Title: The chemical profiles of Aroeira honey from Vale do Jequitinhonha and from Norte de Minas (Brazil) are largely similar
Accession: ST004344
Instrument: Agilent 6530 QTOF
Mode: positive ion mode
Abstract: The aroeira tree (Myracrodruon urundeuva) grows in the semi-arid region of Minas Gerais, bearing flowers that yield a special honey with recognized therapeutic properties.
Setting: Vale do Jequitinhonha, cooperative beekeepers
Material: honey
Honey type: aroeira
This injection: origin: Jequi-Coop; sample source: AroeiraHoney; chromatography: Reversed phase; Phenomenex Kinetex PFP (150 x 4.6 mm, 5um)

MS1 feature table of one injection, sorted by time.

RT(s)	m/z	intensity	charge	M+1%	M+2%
176	244.118	2.7e3	-	-	-
176	144.980	1.8e3	-	-	-
176	331.063	1.6e3	-	-	-
176	309.124	1.1e3	-	-	-
176	196.953	1.0e3	-	-	-
176	415.076	1.4e3	-	-	-
176	143.083	1.3e3	-	-	-
176	304.102	1.3e3	-	-	-
176	168.959	1.2e3	-	-	-
176	289.002	1.1e3	-	-	-
177	205.065	1.7e3	-	-	-
177	244.942	1.5e3	-	-	-
177	263.132	1.3e3	-	-	-
177	279.130	1.2e3	-	-	-
177	180.065	1.2e3	-	-	-
177	361.111	1.1e3	-	-	-
177	346.083	2.0e3	-	-	-
177	182.997	1.9e3	-	-	-
177	264.995	1.4e3	-	-	-
177	347.154	1.3e3	-	-	-
177	409.130	1.2e3	-	-	-
177	205.029	1.1e3	-	-	-
178	122.097	3.7e3	-	-	-
178	109.943	2.0e3	-	-	-
178	305.133	1.5e3	-	-	-
178	122.964	1.5e3	-	-	-
178	183.025	1.3e3	-	-	-
178	490.152	1.1e3	-	-	-
178	511.156	1.0e3	-	-	-
178	120.081	1.0e3	-	-	-
178	212.927	9.8e2	-	-	-
178	302.145	4.1e3	-	-	-
178	126.055	3.6e3	-	-	-
178	315.157	1.1e3	-	-	-
178	107.069	1.1e3	-	-	-
178	382.150	9.8e2	-	-	-
179	247.081	2.5e3	-	-	-
179	149.063	1.9e3	-	-	-
179	297.240	1.9e3	-	-	-
179	259.039	1.7e3	-	-	-
179	348.129	1.4e3	-	-	-
179	287.125	1.3e3	-	-	-
179	150.071	1.2e3	-	-	-
179	219.047	1.2e3	-	-	-
179	273.186	1.1e3	-	-	-
179	126.092	3.8e3	-	-	-
179	247.078	2.5e3	-	-	-
179	322.150	2.0e3	-	-	-
179	288.108	1.9e3	-	-	-
179	329.169	1.5e3	-	-	-
179	114.062	1.2e3	-	-	-
179	377.110	1.2e3	-	-	-
179	303.123	1.2e3	-	-	-
180	216.982	2.1e3	-	-	-
180	259.084	1.9e3	-	-	-
180	234.992	1.6e3	-	-	-
180	202.108	9.7e2	-	-	-
180	288.113	1.2e3	-	-	-
181	241.947	1.5e3	-	-	-
181	427.077	1.4e3	-	-	-
181	459.123	1.1e3	-	-	-
181	241.025	1.1e3	-	-	-
181	239.016	1.0e3	-	-	-
181	418.132	2.0e3	-	-	-
181	128.951	1.7e3	-	-	-
181	198.970	1.5e3	-	-	-
181	287.075	1.5e3	-	-	-
181	310.137	1.1e3	-	-	-
182	316.995	3.0e3	-	-	-
182	254.997	1.7e3	-	-	-
182	292.141	1.6e3	-	-	-
182	203.102	1.3e3	-	-	-
182	141.002	1.1e3	-	-	-
182	302.085	2.2e3	-	-	-
182	112.083	1.3e3	-	-	-
182	213.086	1.2e3	-	-	-
182	113.021	9.7e2	-	-	-
183	172.098	2.6e3	-	-	-
183	109.943	1.1e3	-	-	-
183	301.018	1.1e3	-	-	-
183	144.067	3.1e3	-	-	-
183	122.097	2.3e3	-	-	-
183	234.147	1.4e3	-	-	-
183	310.141	1.0e3	-	-	-
184	126.969	1.2e3	-	-	-
184	179.072	1.2e3	-	-	-
184	137.964	1.1e3	-	-	-
184	338.129	1.1e3	-	-	-
184	105.034	9.7e2	-	-	-
185	124.040	3.7e3	-	-	-
185	261.095	2.4e3	-	-	-
185	232.132	2.3e3	-	-	-
185	182.995	1.3e3	-	-	-
185	294.109	1.2e3	-	-	-
185	109.101	1.0e3	-	-	-
185	122.055	9.8e2	-	-	-
185	265.024	3.6e3	-	-	-
185	161.061	2.1e3	-	-	-
185	288.107	1.1e3	-	-	-
185	280.996	1.0e3	-	-	-
185	207.033	1.0e3	-	-	-
185	198.088	9.7e2	-	-	-
186	407.117	3.4e3	-	-	-
186	232.134	2.5e3	-	-	-
186	174.969	1.8e3	-	-	-
186	511.169	1.2e3	-	-	-
186	314.087	2.3e3	-	-	-
186	156.101	1.2e3	-	-	-
187	146.082	2.4e3	-	-	-
187	254.994	1.6e3	-	-	-
187	128.108	1.0e3	-	-	-
187	130.049	1.0e3	-	-	-
187	178.097	9.6e2	-	-	-
187	180.977	1.4e3	-	-	-
187	258.109	1.3e3	-	-	-
187	109.051	1.3e3	-	-	-
187	332.133	1.2e3	-	-	-
187	319.101	1.1e3	-	-	-
187	361.112	1.1e3	-	-	-
187	128.986	1.0e3	-	-	-
188	298.116	2.5e3	-	-	-
188	143.021	1.7e3	-	-	-
188	160.099	1.2e3	-	-	-
188	170.080	9.8e2	-	-	-
188	124.960	1.1e3	-	-	-
189	180.974	1.9e3	-	-	-
189	244.943	1.6e3	-	-	-
189	182.033	1.1e3	-	-	-
189	114.091	9.9e2	-	-	-
189	161.065	2.9e3	-	-	-
189	303.122	1.9e3	-	-	-
189	109.944	1.7e3	-	-	-
189	122.968	1.7e3	-	-	-
189	273.185	1.1e3	-	-	-
190	289.093	2.9e3	-	-	-
190	217.127	2.3e3	-	-	-
190	245.122	2.2e3	-	-	-
190	279.157	1.8e3	-	-	-
190	348.102	1.4e3	-	-	-
190	315.157	1.4e3	-	-	-
190	235.136	1.1e3	-	-	-
190	141.004	1.1e3	-	-	-
190	116.932	1.1e3	-	-	-
191	330.088	1.1e3	-	-	-
191	394.298	9.9e2	-	-	-
191	160.096	1.4e3	-	-	-
191	122.056	1.1e3	-	-	-
191	278.121	1.0e3	-	-	-
192	254.995	1.3e3	-	-	-
192	218.138	1.1e3	-	-	-
192	242.104	1.0e3	-	-	-
192	415.274	9.7e2	-	-	-
192	286.090	9.7e2	-	-	-
193	198.113	2.0e3	-	-	-
193	353.304	1.6e3	-	-	-
193	361.197	1.5e3	-	-	-
193	249.044	1.2e3	-	-	-
193	187.019	9.6e2	-	-	-
193	140.987	2.2e3	-	-	-
193	191.038	1.3e3	-	-	-
193	212.926	1.0e3	-	-	-
194	162.077	2.3e3	-	-	-
194	110.072	1.3e3	-	-	-
194	198.967	1.0e3	-	-	-
194	114.066	1.0e3	-	-	-
194	286.094	9.7e2	-	-	-
194	142.994	1.0e3	-	-	-
195	298.105	1.4e3	-	-	-
195	142.950	1.0e3	-	-	-
195	174.990	1.4e3	-	-	-
195	127.073	1.0e3	-	-	-
196	185.043	1.6e3	-	-	-
196	359.100	1.1e3	-	-	-
196	122.055	1.0e3	-	-	-
196	246.133	2.2e3	-	-	-
196	424.179	1.2e3	-	-	-
196	274.136	1.0e3	-	-	-
196	258.106	1.0e3	-	-	-
197	287.074	1.3e3	-	-	-
197	441.806	1.3e3	-	-	-
197	440.179	1.0e3	-	-	-
198	232.134	3.3e3	-	-	-
198	394.304	9.6e2	-	-	-
198	145.008	9.6e2	-	-	-
198	122.097	2.7e3	-	-	-
198	109.944	2.1e3	-	-	-
198	125.927	1.5e3	-	-	-
198	104.009	1.4e3	-	-	-
198	174.993	1.1e3	-	-	-
198	234.089	1.0e3	-	-	-
199	107.069	1.1e3	-	-	-
199	259.080	3.0e3	-	-	-
199	161.064	2.1e3	-	-	-
199	204.056	1.4e3	-	-	-
199	303.147	1.3e3	-	-	-
199	136.059	1.1e3	-	-	-
200	105.034	1.1e3	-	-	-
200	292.141	1.0e3	-	-	-
200	142.086	2.2e3	-	-	-
200	244.942	1.8e3	-	-	-
